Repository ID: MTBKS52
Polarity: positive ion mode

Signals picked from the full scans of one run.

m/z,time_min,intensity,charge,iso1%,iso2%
157.997,5.87,1.5e1,-,-,-
165.027,5.87,8.2e0,-,-,-
140.995,5.87,7.7e0,-,-,-
102.093,5.88,2.5e1,-,-,-
121.031,5.88,9.1e0,-,-,-
171.991,5.93,1.0e1,-,-,-
186.960,5.94,4.2e1,-,-,-
112.017,5.94,3.1e1,-,-,-
1707.890,5.94,1.2e1,-,-,-
149.954,5.94,9.3e0,-,-,-
1122.906,5.95,9.1e0,-,-,-
111.515,5.95,8.1e0,-,-,-
143.961,5.96,1.0e1,-,-,-
111.986,5.97,2.8e1,-,-,-
128.954,5.99,5.5e1,-,-,-
154.996,5.99,2.0e1,-,-,-
145.934,5.99,1.1e1,-,-,-
211.132,6.00,2.3e1,-,-,-
1279.350,6.00,1.4e1,-,-,-
169.979,6.02,1.9e1,-,-,-
114.970,6.02,1.2e1,-,-,-
111.981,6.03,2.3e1,-,-,-
699.195,6.05,5.8e1,-,-,-
469.126,6.05,1.1e1,-,-,-
112.959,6.05,1.5e1,-,-,-
156.961,6.05,1.1e1,-,-,-
137.984,6.05,1.1e1,-,-,-
599.137,6.05,9.1e0,-,-,-
182.984,6.06,1.4e1,-,-,-
100.506,6.06,1.4e1,-,-,-
154.996,6.10,1.7e1,-,-,-
159.963,6.10,1.3e1,-,-,-
527.163,6.10,1.1e1,-,-,-
130.011,6.13,8.1e0,-,-,-
110.018,6.16,2.3e1,-,-,-
690.216,6.16,2.0e1,-,-,-
1048.475,6.22,9.1e0,-,-,-
154.996,6.23,2.3e1,-,-,-
102.093,6.23,1.8e1,-,-,-
143.962,6.23,1.1e1,-,-,-
102.013,6.24,9.1e0,-,-,-
112.962,6.27,1.6e1,-,-,-
130.966,6.27,5.7e1,-,-,-
689.206,6.27,2.9e1,-,-,-
114.972,6.30,1.8e1,-,-,-
111.520,6.30,1.0e1,-,-,-
331.087,6.31,1.3e1,-,-,-
184.979,6.31,1.1e1,-,-,-
186.956,6.32,3.8e1,-,-,-
457.110,6.33,1.0e1,-,-,-
158.005,6.33,1.5e1,-,-,-
801.217,6.37,3.1e1,-,-,-
417.092,6.37,1.0e1,-,-,-
156.967,6.38,1.3e1,-,-,-
112.965,6.39,1.6e1,-,-,-
111.979,6.40,2.2e1,-,-,-
102.095,6.40,1.5e1,-,-,-
764.229,6.41,1.4e1,-,-,-
114.971,6.41,1.3e1,-,-,-
154.998,6.42,1.8e1,-,-,-
778.223,6.42,1.5e1,-,-,-
556.170,6.43,2.1e1,-,-,-
255.211,6.43,1.8e1,-,-,-
779.250,6.43,1.5e1,-,-,-
419.095,6.45,3.5e1,-,-,-
128.953,6.46,5.9e1,-,-,-
729.228,6.46,1.4e1,-,-,-
169.980,6.48,2.0e1,-,-,-
419.112,6.49,3.3e1,-,-,-
169.976,6.49,1.6e1,-,-,-
110.018,6.50,2.4e1,-,-,-
112.958,6.50,1.5e1,-,-,-
149.953,6.51,9.8e0,-,-,-
147.969,6.51,8.1e0,-,-,-
141.961,6.54,5.9e1,-,-,-
111.520,6.54,1.2e1,-,-,-
117.968,6.54,8.3e0,-,-,-
102.008,6.54,8.1e0,-,-,-
186.960,6.55,5.0e1,-,-,-
158.003,6.55,2.3e1,-,-,-
143.962,6.55,1.4e1,-,-,-
303.890,6.55,1.0e1,-,-,-
182.980,6.56,1.5e1,-,-,-
115.967,6.57,2.1e1,-,-,-
130.014,6.58,8.2e0,-,-,-
126.964,6.59,1.0e1,-,-,-
143.958,6.60,1.4e1,-,-,-
139.993,6.60,1.3e1,-,-,-
184.966,6.60,8.2e0,-,-,-
169.979,6.60,1.8e1,-,-,-
111.983,6.61,2.6e1,-,-,-
100.509,6.63,2.2e1,-,-,-
110.021,6.63,2.1e1,-,-,-
126.958,6.63,9.2e0,-,-,-
102.094,6.64,1.9e1,-,-,-
301.257,6.66,8.7e0,-,-,-
800.286,6.66,8.1e0,-,-,-
201.008,6.66,9.1e0,-,-,-
114.972,6.68,1.1e1,-,-,-
117.938,6.69,1.2e1,-,-,-
